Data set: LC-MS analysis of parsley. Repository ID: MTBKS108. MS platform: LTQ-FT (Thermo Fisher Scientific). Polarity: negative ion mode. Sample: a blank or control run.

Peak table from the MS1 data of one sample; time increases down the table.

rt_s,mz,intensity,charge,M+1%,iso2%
3016,736.6249,8.5e2,-,-,-
3021,592.3697,8.2e2,-,-,-
3024,581.5887,1.0e3,-,-,-
3029,736.6545,8.4e2,-,-,-
3033,526.1838,9.0e2,-,-,-
3033,480.4284,8.5e2,-,-,-
3035,581.5627,1.3e3,-,-,-
3035,526.1709,9.5e2,-,-,-
3038,526.1774,1.1e3,-,-,-
3038,613.8685,9.3e2,-,-,-
3038,736.6399,8.7e2,-,-,-
3038,1381.1644,8.5e2,-,-,-
3038,690.6004,7.0e2,-,-,-
3044,649.9811,1.2e3,-,-,-
3049,325.1844,1.0e3,-,-,-
3049,581.6004,9.1e2,-,-,-
3049,526.2046,8.9e2,-,-,-
3049,650.0274,8.7e2,-,-,-
3049,650.0122,7.4e2,-,-,-
3056,526.1904,1.1e3,-,-,-
3061,187.0972,1.4e3,-,-,-
3065,613.9008,7.5e2,-,-,-
3067,187.0975,1.5e3,-,-,-
3067,526.1741,9.0e2,-,-,-
3067,480.4274,7.9e2,-,-,-
3073,581.5806,1.2e3,-,-,-
3073,650.0025,1.2e3,-,-,-
3073,526.1958,1.2e3,-,-,-
3073,736.6706,8.4e2,-,-,-
3073,613.8933,7.9e2,-,-,-
3073,480.4370,7.9e2,-,-,-
3076,498.3184,1.1e3,-,-,-
3079,581.5854,1.3e3,-,-,-
3086,480.4508,8.0e2,-,-,-
3088,581.5735,1.5e3,-,-,-
3088,526.1890,1.4e3,-,-,-
3088,649.9909,1.3e3,-,-,-
3088,613.8833,1.0e3,-,-,-
3088,736.6523,8.5e2,-,-,-
3088,441.9957,7.5e2,-,-,-
3091,526.2047,1.3e3,-,-,-
3096,581.5638,1.0e3,-,-,-
3096,649.9814,9.2e2,-,-,-
3096,526.1790,8.9e2,-,-,-
3099,525.3657,1.2e3,-,-,-
3102,526.1959,9.4e2,-,-,-
3109,1105.0018,7.4e2,-,-,-
3111,480.4337,1.0e3,-,-,-
3111,1381.1936,8.8e2,-,-,-
3111,690.6169,7.7e2,-,-,-
3116,736.6635,8.1e2,-,-,-
3119,280.9832,7.1e2,-,-,-
3121,526.2160,1.2e3,-,-,-
3121,581.6040,1.2e3,-,-,-
3121,613.9177,8.0e2,-,-,-
3129,581.5951,1.3e3,-,-,-
3129,650.0141,9.7e2,-,-,-
3129,613.9013,8.6e2,-,-,-
3136,649.9884,9.0e2,-,-,-
3141,650.0232,1.1e3,-,-,-
3144,526.2095,1.1e3,-,-,-
3144,480.4545,7.9e2,-,-,-
3147,581.6037,1.1e3,-,-,-
3154,526.1913,1.2e3,-,-,-
3158,581.5689,1.4e3,-,-,-
3158,613.8775,8.7e2,-,-,-
3161,552.5028,8.2e2,-,-,-
3170,650.0434,1.0e3,-,-,-
3173,581.5994,1.1e3,-,-,-
3173,526.2100,9.5e2,-,-,-
3179,581.5814,1.5e3,-,-,-
3179,650.0051,1.0e3,-,-,-
3179,526.1973,1.0e3,-,-,-
3179,736.6661,9.3e2,-,-,-
3179,1381.2184,8.6e2,-,-,-
3179,690.6262,7.4e2,-,-,-
3182,430.9734,7.0e2,-,-,-
3185,581.6064,1.1e3,-,-,-
3192,480.4568,7.2e2,-,-,-
3202,581.5964,1.2e3,-,-,-
3214,581.5899,1.3e3,-,-,-
3214,650.0109,1.2e3,-,-,-
3214,526.2017,1.2e3,-,-,-
3214,480.4461,8.5e2,-,-,-
3214,690.6356,7.5e2,-,-,-
3217,613.9000,9.1e2,-,-,-
3217,1105.0024,7.5e2,-,-,-
3220,325.1845,1.5e3,-,-,-
3220,581.5826,1.3e3,-,-,-
3220,650.0017,1.1e3,-,-,-
3220,736.6646,8.5e2,-,-,-
3228,650.0208,1.2e3,-,-,-
3228,690.6522,8.0e2,-,-,-
3230,526.2151,1.2e3,-,-,-
3230,480.4561,9.1e2,-,-,-
3230,552.5234,7.0e2,-,-,-
3234,581.6074,1.3e3,-,-,-
3234,650.0326,1.2e3,-,-,-
3234,613.9206,8.6e2,-,-,-
3234,1381.2739,8.5e2,-,-,-
